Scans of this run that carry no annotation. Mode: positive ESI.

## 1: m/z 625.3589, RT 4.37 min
msms = {331.952: 27, 344.169: 22, 393.971: 46, 413.976: 36, 415.970: 30, 455.986: 29, 468.249: 31, 475.994: 48, 477.988: 61, 540.005: 138, 541.007: 45, 558.016: 51, 622.028: 999, 623.031: 301}

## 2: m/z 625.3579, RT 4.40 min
msms = {331.952: 26, 344.174: 22, 393.969: 36, 413.975: 30, 455.987: 30, 468.247: 36, 475.993: 33, 477.988: 67, 540.006: 150, 541.006: 49, 558.016: 52, 593.331: 36, 622.029: 999, 623.031: 322}

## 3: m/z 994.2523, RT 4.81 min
msms = {118.985: 36, 172.098: 40, 355.225: 37, 373.234: 999, 374.237: 299, 571.562: 36, 622.028: 37, 634.261: 30, 642.303: 32, 644.009: 497, 645.012: 93, 677.514: 31, 741.481: 32, 855.911: 39}

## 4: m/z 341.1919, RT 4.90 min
msms = {110.979: 103, 115.964: 75, 134.092: 92, 134.945: 92, 146.091: 77, 173.089: 103, 192.914: 84, 194.053: 85, 202.112: 89, 211.151: 93, 246.139: 84, 271.934: 81, 312.071: 82, 341.193: 999}

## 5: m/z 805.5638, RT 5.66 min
msms = {161.131: 78, 175.147: 63, 243.209: 50, 339.269: 60, 357.278: 439, 358.282: 190, 413.267: 552, 414.268: 157, 415.280: 999, 416.283: 205, 431.247: 168, 433.280: 44, 449.257: 223, 450.257: 61}

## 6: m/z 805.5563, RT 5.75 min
msms = {145.016: 38, 357.282: 52, 369.150: 40, 393.040: 38, 413.265: 999, 414.271: 260, 415.281: 670, 416.283: 168, 431.265: 60, 499.094: 37, 726.737: 37, 736.422: 39, 761.426: 96, 780.433: 37}

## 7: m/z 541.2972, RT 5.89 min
msms = {87.045: 89, 111.046: 73, 131.086: 85, 173.107: 67, 209.142: 69, 270.079: 83, 323.196: 72, 339.266: 67, 395.998: 66, 413.243: 106, 442.476: 67, 455.228: 73, 493.103: 105, 541.296: 999}

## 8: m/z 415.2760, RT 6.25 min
msms = {119.083: 68, 121.098: 29, 135.114: 25, 161.129: 40, 186.111: 27, 215.178: 36, 217.194: 33, 221.149: 45, 247.160: 28, 249.176: 37, 262.188: 26, 275.195: 27, 357.274: 129, 415.274: 999}

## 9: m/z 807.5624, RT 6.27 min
msms = {357.274: 49, 413.259: 35, 415.276: 999, 416.279: 259, 417.284: 52, 433.286: 161, 434.289: 34}

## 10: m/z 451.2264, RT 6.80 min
msms = {87.045: 86, 130.995: 79, 135.121: 72, 189.123: 104, 211.043: 62, 222.862: 63, 225.911: 63, 254.125: 77, 258.850: 70, 288.976: 63, 305.114: 76, 342.781: 75, 343.021: 66, 451.230: 999}

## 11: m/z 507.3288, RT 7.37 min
msms = {85.067: 82, 132.021: 64, 155.066: 110, 189.018: 65, 198.964: 67, 226.106: 56, 241.214: 60, 309.351: 58, 321.840: 61, 375.214: 66, 392.930: 66, 407.823: 63, 435.238: 62, 507.327: 999}

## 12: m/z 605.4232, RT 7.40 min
msms = {103.041: 108, 125.033: 113, 156.102: 89, 217.942: 85, 219.128: 89, 244.007: 88, 310.062: 85, 310.892: 95, 327.225: 86, 329.023: 91, 420.756: 89, 469.327: 91, 566.185: 102, 605.422: 999}

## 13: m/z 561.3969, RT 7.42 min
msms = {103.037: 52, 115.058: 59, 129.066: 54, 164.920: 62, 165.092: 76, 183.063: 57, 231.126: 54, 291.221: 53, 313.836: 57, 364.224: 52, 378.812: 55, 402.070: 55, 468.109: 61, 561.397: 999}

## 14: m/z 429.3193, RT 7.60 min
msms = {136.932: 41, 183.117: 42, 201.163: 43, 217.080: 41, 237.115: 45, 269.005: 43, 273.991: 43, 274.695: 43, 296.100: 42, 311.297: 128, 312.294: 63, 316.059: 43, 317.128: 47, 429.316: 999}

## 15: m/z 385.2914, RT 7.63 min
msms = {97.985: 77, 102.027: 82, 162.100: 69, 190.096: 72, 203.057: 69, 211.112: 92, 237.057: 72, 245.061: 72, 267.192: 95, 271.037: 68, 271.938: 91, 324.330: 118, 383.264: 130, 385.292: 999}

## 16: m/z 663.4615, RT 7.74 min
msms = {80.946: 85, 133.083: 60, 157.112: 56, 201.087: 71, 214.006: 58, 260.119: 55, 274.877: 61, 325.122: 55, 325.164: 66, 343.233: 55, 440.926: 62, 520.052: 65, 540.017: 56, 663.461: 999}

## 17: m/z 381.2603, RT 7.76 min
msms = {111.048: 103, 159.006: 73, 166.099: 72, 176.158: 102, 252.117: 80, 259.939: 84, 268.089: 79, 288.993: 72, 301.147: 77, 309.974: 85, 343.109: 82, 361.297: 80, 366.154: 77, 381.262: 999}

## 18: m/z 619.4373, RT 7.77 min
msms = {269.938: 68, 289.943: 68, 331.953: 64, 393.971: 200, 413.976: 170, 415.972: 183, 455.988: 191, 457.984: 68, 475.995: 165, 477.989: 329, 540.006: 999, 541.006: 74, 558.016: 313, 619.438: 435}

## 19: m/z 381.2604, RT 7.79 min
msms = {96.943: 159, 111.037: 106, 119.087: 127, 130.053: 102, 135.112: 113, 167.081: 107, 173.031: 111, 227.096: 127, 243.210: 116, 258.182: 107, 269.981: 131, 295.188: 106, 343.227: 152, 381.261: 999}

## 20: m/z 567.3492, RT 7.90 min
msms = {131.091: 88, 163.041: 74, 254.040: 77, 260.854: 70, 262.916: 73, 273.041: 68, 284.043: 74, 343.235: 73, 370.948: 68, 450.264: 77, 468.329: 72, 469.326: 73, 491.308: 80, 567.350: 999}

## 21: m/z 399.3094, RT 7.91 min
msms = {47.955: 63, 85.103: 79, 107.963: 79, 111.121: 62, 115.963: 74, 117.960: 65, 148.962: 85, 149.130: 61, 167.002: 68, 201.003: 67, 247.010: 67, 290.937: 69, 377.015: 61, 399.308: 999}

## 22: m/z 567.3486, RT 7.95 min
msms = {80.955: 38, 147.003: 36, 164.924: 48, 172.097: 41, 201.169: 38, 203.057: 47, 230.948: 32, 271.885: 50, 273.274: 45, 338.961: 34, 469.324: 47, 495.284: 40, 565.403: 45, 567.346: 999}

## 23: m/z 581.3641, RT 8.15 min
msms = {89.060: 110, 107.082: 100, 107.963: 110, 111.038: 106, 128.989: 110, 133.069: 150, 149.064: 126, 162.022: 128, 187.001: 102, 215.095: 120, 280.825: 106, 301.138: 191, 309.177: 166, 581.364: 999}

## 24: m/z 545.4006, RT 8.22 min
msms = {92.979: 50, 164.931: 55, 165.167: 53, 190.857: 50, 230.003: 50, 232.934: 47, 257.047: 58, 346.114: 60, 351.241: 57, 413.278: 54, 501.043: 49, 503.748: 54, 516.297: 49, 545.403: 999}

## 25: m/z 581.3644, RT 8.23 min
msms = {133.089: 45, 164.923: 42, 180.045: 39, 186.933: 42, 201.082: 51, 263.184: 41, 316.084: 46, 324.123: 38, 328.894: 38, 358.849: 47, 429.970: 40, 455.220: 62, 519.990: 41, 581.366: 999}

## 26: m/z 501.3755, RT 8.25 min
msms = {132.987: 41, 171.024: 42, 172.089: 41, 184.903: 38, 204.019: 42, 288.115: 38, 289.846: 54, 302.885: 35, 313.288: 36, 319.110: 41, 341.120: 43, 367.232: 36, 386.935: 39, 501.375: 999}

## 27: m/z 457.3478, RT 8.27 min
msms = {107.969: 69, 131.005: 65, 177.159: 54, 186.110: 79, 189.046: 59, 248.177: 64, 248.851: 48, 261.127: 89, 267.055: 54, 273.905: 59, 286.097: 70, 417.218: 64, 455.181: 64, 457.349: 999}

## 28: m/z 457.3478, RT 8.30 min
msms = {133.931: 102, 148.099: 96, 164.924: 102, 165.092: 112, 171.055: 101, 173.098: 102, 194.023: 101, 261.128: 155, 283.973: 97, 331.951: 104, 418.170: 118, 439.224: 101, 455.650: 97, 457.350: 999}

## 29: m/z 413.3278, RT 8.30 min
msms = {112.115: 83, 117.071: 73, 123.077: 79, 159.084: 143, 184.970: 85, 185.089: 83, 188.101: 91, 217.104: 86, 219.123: 89, 285.183: 75, 301.209: 88, 328.083: 72, 356.131: 78, 413.324: 999}

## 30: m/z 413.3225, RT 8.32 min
msms = {101.041: 80, 107.967: 146, 123.113: 82, 164.924: 95, 176.110: 82, 176.974: 83, 186.113: 85, 199.116: 142, 218.964: 101, 238.038: 95, 247.092: 85, 257.193: 89, 273.225: 96, 413.323: 999}

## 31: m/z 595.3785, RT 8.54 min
msms = {173.120: 93, 175.033: 93, 197.140: 96, 200.966: 96, 205.108: 96, 207.091: 101, 228.964: 105, 243.843: 98, 311.313: 111, 325.033: 115, 348.793: 106, 474.753: 98, 507.238: 108, 595.381: 999}

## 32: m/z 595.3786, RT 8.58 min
msms = {96.923: 79, 119.087: 57, 137.130: 53, 164.923: 54, 184.887: 77, 207.134: 64, 282.821: 60, 323.193: 62, 384.729: 55, 390.027: 54, 469.246: 67, 501.333: 53, 561.380: 56, 595.381: 999}

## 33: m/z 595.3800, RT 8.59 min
msms = {80.948: 90, 129.059: 103, 197.975: 83, 238.937: 98, 254.100: 73, 295.187: 82, 317.064: 78, 318.939: 73, 363.250: 95, 453.361: 83, 482.390: 88, 486.310: 90, 545.023: 73, 595.382: 999}

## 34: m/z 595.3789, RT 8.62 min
msms = {150.036: 26, 164.924: 38, 173.131: 26, 184.884: 26, 200.952: 27, 219.005: 31, 223.073: 24, 255.125: 27, 266.150: 25, 286.996: 26, 310.306: 38, 323.163: 25, 510.296: 31, 595.381: 999}

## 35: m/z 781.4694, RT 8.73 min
msms = {201.113: 22, 225.989: 23, 254.141: 29, 300.054: 27, 328.255: 22, 330.030: 24, 341.285: 21, 355.064: 32, 400.967: 22, 401.143: 32, 402.133: 27, 513.288: 27, 779.279: 24, 781.470: 999}

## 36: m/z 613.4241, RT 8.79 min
msms = {165.063: 56, 165.927: 53, 184.886: 53, 185.885: 66, 250.189: 64, 277.881: 54, 329.972: 68, 334.270: 57, 385.778: 59, 422.798: 83, 435.229: 57, 469.351: 63, 600.866: 55, 613.427: 999}

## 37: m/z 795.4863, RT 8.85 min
msms = {159.052: 81, 186.072: 70, 254.103: 65, 254.829: 67, 260.138: 68, 366.013: 77, 385.029: 68, 396.773: 66, 399.244: 62, 455.370: 62, 468.105: 67, 470.659: 62, 643.453: 67, 795.483: 999}

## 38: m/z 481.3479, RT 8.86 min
msms = {124.092: 88, 133.072: 77, 135.126: 70, 167.007: 66, 177.101: 90, 177.132: 89, 210.992: 80, 225.096: 82, 242.851: 74, 243.039: 82, 254.096: 77, 361.051: 81, 407.819: 103, 481.351: 999}

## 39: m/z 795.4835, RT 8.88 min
msms = {120.986: 47, 139.114: 61, 185.899: 49, 198.026: 48, 207.071: 48, 264.915: 49, 311.292: 49, 418.776: 48, 429.314: 50, 476.834: 55, 523.290: 60, 574.957: 50, 793.547: 85, 795.484: 999}

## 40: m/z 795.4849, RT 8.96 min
msms = {123.939: 26, 130.062: 25, 132.980: 27, 173.073: 27, 194.034: 25, 265.171: 25, 282.818: 26, 327.025: 29, 335.230: 26, 342.270: 26, 598.130: 25, 610.643: 25, 611.021: 28, 795.484: 999}

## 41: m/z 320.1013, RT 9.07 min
msms = {101.063: 145, 133.083: 102, 135.054: 113, 150.092: 113, 160.104: 127, 176.144: 375, 177.146: 189, 184.060: 100, 199.029: 134, 213.965: 102, 236.152: 107, 252.113: 999, 252.142: 167, 254.109: 146}

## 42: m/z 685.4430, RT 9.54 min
msms = {82.947: 119, 180.063: 94, 184.891: 139, 190.906: 89, 235.170: 134, 253.002: 89, 338.238: 109, 355.158: 91, 363.172: 93, 366.175: 82, 395.873: 84, 512.782: 82, 683.441: 87, 685.445: 999}

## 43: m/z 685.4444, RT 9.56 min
msms = {82.949: 60, 120.967: 60, 152.087: 53, 190.114: 57, 190.902: 64, 282.836: 60, 284.814: 76, 322.959: 75, 328.802: 63, 523.385: 62, 552.334: 63, 682.436: 72, 683.443: 59, 685.446: 999}

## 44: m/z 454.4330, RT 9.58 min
msms = {93.067: 99, 121.103: 103, 138.132: 438, 166.127: 219, 184.136: 294, 268.305: 170, 270.319: 999, 271.322: 173, 352.364: 93, 408.424: 310, 409.428: 137, 413.275: 134, 414.279: 98, 436.420: 280}

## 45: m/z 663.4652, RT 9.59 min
msms = {208.097: 60, 383.146: 72, 384.146: 59, 439.210: 294, 440.210: 71, 495.272: 999, 496.276: 418, 497.278: 190, 551.337: 635, 552.339: 242, 607.400: 367, 608.401: 97, 609.405: 94, 663.458: 113}

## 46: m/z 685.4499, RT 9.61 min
msms = {134.017: 23, 152.087: 20, 215.050: 23, 252.116: 20, 278.103: 22, 280.885: 22, 284.824: 23, 383.739: 32, 441.233: 21, 492.099: 20, 609.394: 25, 666.478: 25, 670.422: 21, 685.448: 999}

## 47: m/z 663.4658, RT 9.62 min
msms = {327.090: 38, 383.149: 124, 439.211: 307, 440.218: 79, 495.275: 999, 496.278: 313, 497.286: 85, 551.339: 569, 552.341: 249, 553.348: 80, 607.400: 425, 608.408: 127, 609.415: 43, 663.461: 86}

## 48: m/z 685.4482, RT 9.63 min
msms = {132.988: 15, 177.035: 15, 190.905: 16, 242.858: 20, 247.059: 17, 287.039: 21, 300.088: 17, 384.803: 19, 496.281: 35, 552.348: 26, 553.347: 28, 609.418: 23, 665.904: 16, 685.448: 999}

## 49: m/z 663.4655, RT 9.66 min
msms = {327.084: 54, 383.147: 129, 384.152: 48, 439.212: 351, 440.215: 125, 495.275: 999, 496.278: 310, 497.280: 91, 551.337: 561, 552.341: 255, 553.343: 51, 607.401: 349, 608.404: 166, 663.465: 136}

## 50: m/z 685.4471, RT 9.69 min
msms = {108.087: 9, 133.091: 11, 179.025: 11, 208.925: 9, 494.929: 10, 496.276: 17, 497.275: 19, 552.343: 11, 608.408: 11, 609.408: 19, 664.555: 10, 670.651: 12, 683.464: 11, 685.448: 999}

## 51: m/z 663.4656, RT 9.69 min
msms = {327.082: 48, 383.147: 140, 439.209: 406, 440.214: 103, 495.275: 999, 496.277: 341, 497.276: 61, 551.338: 703, 552.340: 284, 553.344: 64, 607.401: 393, 608.402: 170, 609.405: 36, 663.466: 114}

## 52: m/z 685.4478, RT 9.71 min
msms = {101.077: 6, 132.999: 9, 402.756: 8, 441.213: 7, 496.263: 8, 497.285: 7, 552.338: 11, 553.345: 17, 608.401: 7, 609.409: 8, 665.479: 9, 670.710: 7, 682.620: 6, 685.448: 999}

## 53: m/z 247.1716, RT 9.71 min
msms = {80.050: 49, 83.065: 117, 107.062: 122, 122.087: 49, 123.113: 46, 124.090: 999, 124.120: 61, 125.094: 130, 148.091: 204, 160.095: 48, 165.118: 73, 172.084: 60, 176.119: 52, 188.121: 46}

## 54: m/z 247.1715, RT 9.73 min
msms = {83.062: 69, 107.062: 149, 120.083: 40, 124.090: 999, 125.090: 53, 140.068: 47, 148.091: 309, 149.072: 40, 149.092: 63, 149.115: 41, 150.083: 63, 151.125: 43, 153.932: 40, 165.118: 161}

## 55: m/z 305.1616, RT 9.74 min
msms = {133.107: 96, 137.098: 89, 147.107: 117, 148.109: 105, 183.097: 149, 185.090: 91, 203.166: 140, 240.130: 105, 243.093: 89, 244.145: 107, 246.138: 112, 246.166: 110, 302.932: 107, 305.162: 999}

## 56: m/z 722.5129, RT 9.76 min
msms = {383.144: 33, 439.209: 47, 495.274: 229, 496.276: 89, 497.279: 43, 551.337: 278, 552.340: 105, 607.402: 230, 608.404: 96, 663.464: 138, 664.472: 73, 685.447: 999, 686.445: 74, 687.026: 35}

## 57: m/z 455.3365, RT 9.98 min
msms = {77.043: 44, 85.101: 34, 91.056: 34, 121.107: 49, 136.080: 36, 138.130: 49, 166.127: 60, 175.020: 999, 176.023: 138, 193.035: 89, 270.320: 85, 296.099: 37, 417.350: 41, 453.330: 37}

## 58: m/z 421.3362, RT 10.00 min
msms = {94.063: 143, 121.013: 116, 122.852: 95, 123.099: 105, 125.086: 91, 149.026: 134, 161.138: 91, 169.041: 91, 198.150: 120, 283.214: 107, 296.119: 114, 352.679: 112, 419.279: 164, 421.335: 999}

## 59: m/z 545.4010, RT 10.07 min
msms = {89.011: 84, 178.071: 77, 185.121: 288, 190.057: 95, 193.015: 84, 265.085: 770, 266.093: 104, 305.145: 79, 306.152: 79, 323.156: 95, 405.242: 682, 406.245: 162, 407.251: 135, 545.401: 999}

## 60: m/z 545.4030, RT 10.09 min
msms = {130.091: 89, 161.034: 79, 185.117: 170, 193.019: 109, 247.078: 96, 265.085: 805, 266.090: 86, 305.142: 288, 323.864: 59, 342.775: 58, 405.244: 832, 406.245: 233, 474.493: 86, 545.402: 999}

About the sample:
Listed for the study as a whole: Homo sapiens, Rattus norvegicus
Instrument: maXis
Preparation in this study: Stool extracts, C18 reversed-phase UHPLC, Bruker maXis Impact QTOF, positive polarity LC-MS/MS.
Method: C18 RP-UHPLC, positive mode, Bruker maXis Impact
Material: stool
Study: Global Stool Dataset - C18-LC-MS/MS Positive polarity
